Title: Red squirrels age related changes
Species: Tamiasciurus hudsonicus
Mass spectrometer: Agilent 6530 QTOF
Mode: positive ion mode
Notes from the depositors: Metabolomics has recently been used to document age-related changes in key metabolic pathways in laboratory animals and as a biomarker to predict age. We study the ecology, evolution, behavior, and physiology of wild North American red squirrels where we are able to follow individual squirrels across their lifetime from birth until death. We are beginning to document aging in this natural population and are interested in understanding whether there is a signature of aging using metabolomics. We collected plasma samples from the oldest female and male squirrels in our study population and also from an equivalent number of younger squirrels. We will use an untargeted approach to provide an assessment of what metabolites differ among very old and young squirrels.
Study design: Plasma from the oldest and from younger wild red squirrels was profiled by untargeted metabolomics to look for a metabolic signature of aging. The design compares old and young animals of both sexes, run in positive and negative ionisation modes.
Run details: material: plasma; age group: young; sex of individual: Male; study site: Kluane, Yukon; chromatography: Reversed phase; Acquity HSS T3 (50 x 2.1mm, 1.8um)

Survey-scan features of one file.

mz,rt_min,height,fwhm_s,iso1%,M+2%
347.163,14.11,3.1e3,4,-,-
302.232,14.12,4.1e3,6,-,-
711.284,14.12,3.1e3,7,36,-
517.241,14.13,1.5e4,5,25,8
283.206,14.13,1.3e4,5,22,-
459.238,14.13,1.1e4,5,29,8
441.228,14.13,8.0e3,5,28,-
477.248,14.13,3.0e3,5,35,-
337.236,14.14,3.7e3,7,26,-
265.194,14.14,3.4e3,5,-,-
216.103,14.21,3.0e3,6,-,-
322.169,14.25,5.4e3,5,-,-
422.131,14.26,2.8e3,7,31,-
107.029,14.27,3.2e3,346,-,-
419.242,14.29,4.1e3,6,35,-
149.132,14.30,5.8e3,6,-,-
167.143,14.31,4.2e3,7,19,-
378.213,14.31,3.1e3,6,-,-
241.142,14.32,9.0e3,7,16,-
187.132,14.33,3.0e3,6,-,-
367.139,14.36,7.9e3,5,-,-
209.118,14.36,6.0e3,7,-,-
230.175,14.36,4.2e3,5,-,-
212.164,14.36,3.8e3,5,-,-
237.113,14.36,3.3e3,4,-,-
223.130,14.36,3.2e3,9,-,-
155.108,14.36,3.1e3,7,-,-
252.158,14.36,6.6e3,5,-,-
231.142,14.37,1.6e4,5,17,-
713.299,14.37,3.9e3,8,44,16
479.265,14.37,3.0e3,7,41,-
163.112,14.46,1.2e4,6,14,-
462.268,14.49,4.2e3,6,33,-
216.103,14.51,4.4e3,7,21,-
184.990,14.55,4.9e3,31,-,-
349.201,14.60,3.5e3,6,29,-
379.212,14.60,3.1e3,6,-,-
214.180,14.65,6.5e3,7,17,-
268.189,14.66,6.5e3,6,20,-
236.163,14.66,3.9e3,7,-,-
253.143,14.67,1.0e4,6,-,-
221.149,14.70,3.2e3,4,-,-
263.128,14.71,3.5e3,5,-,-
261.111,14.72,1.7e4,6,18,-
239.129,14.72,5.1e3,5,-,-
184.991,14.73,4.6e3,4,-,-
341.091,14.74,3.7e3,7,30,18
411.200,14.81,5.9e3,5,-,-
337.237,14.81,3.1e3,5,-,-
191.164,14.81,7.4e3,7,-,-
59.050,14.81,5.4e3,7,-,-
115.112,14.81,3.7e3,7,-,-
205.088,14.81,3.5e3,5,-,-
195.172,14.81,2.9e3,6,-,-
224.107,14.82,3.7e3,4,-,-
412.267,14.83,4.8e3,6,-,-
535.252,14.85,6.7e3,6,29,-
238.178,14.85,5.2e3,5,-,-
301.216,14.86,7.3e3,5,22,-
216.195,14.86,6.0e3,5,15,-
319.227,14.86,5.2e3,5,27,-
402.285,14.89,3.3e3,5,-,-
677.358,14.90,2.8e3,4,41,-
172.977,14.91,1.3e4,588,-,-
251.126,14.95,3.3e3,4,-,-
251.129,14.96,2.9e3,5,-,-
143.962,14.97,5.8e3,9,-,-
491.193,15.00,2.8e3,4,-,-
411.200,15.02,1.2e4,5,25,6
195.174,15.02,7.6e3,5,21,-
389.218,15.02,4.3e3,5,27,29
267.207,15.03,1.6e4,5,18,-
301.217,15.04,1.3e4,5,21,-
209.117,15.04,5.3e3,8,-,-
221.116,15.04,4.1e3,5,-,-
177.164,15.04,2.8e3,5,-,-
535.252,15.05,9.3e3,6,35,-
249.113,15.06,5.1e3,4,-,-
402.157,15.06,3.0e3,6,-,-
149.005,15.06,3.0e3,11,-,-
407.111,15.07,7.1e3,5,31,-
337.236,15.07,2.7e3,6,31,-
168.983,15.10,3.1e3,118,-,-
316.248,15.11,1.2e4,5,20,-
199.134,15.11,9.2e3,5,20,-
234.160,15.12,3.1e3,3,-,-
193.158,15.13,6.7e3,5,-,-
228.160,15.13,5.9e3,5,19,-
175.148,15.13,3.9e3,5,-,-
250.142,15.13,3.8e3,5,-,-
321.242,15.14,7.5e3,5,25,-
303.231,15.14,4.8e3,5,19,-
515.286,15.15,1.1e4,5,40,-
537.267,15.15,8.4e3,5,29,13
223.098,15.17,1.6e4,6,-,-
149.020,15.17,5.6e3,4,-,-
503.264,15.17,2.8e3,13,73,-
545.306,15.19,2.8e3,5,-,-
475.234,15.21,4.1e3,7,31,24
451.195,15.21,2.9e3,5,30,-
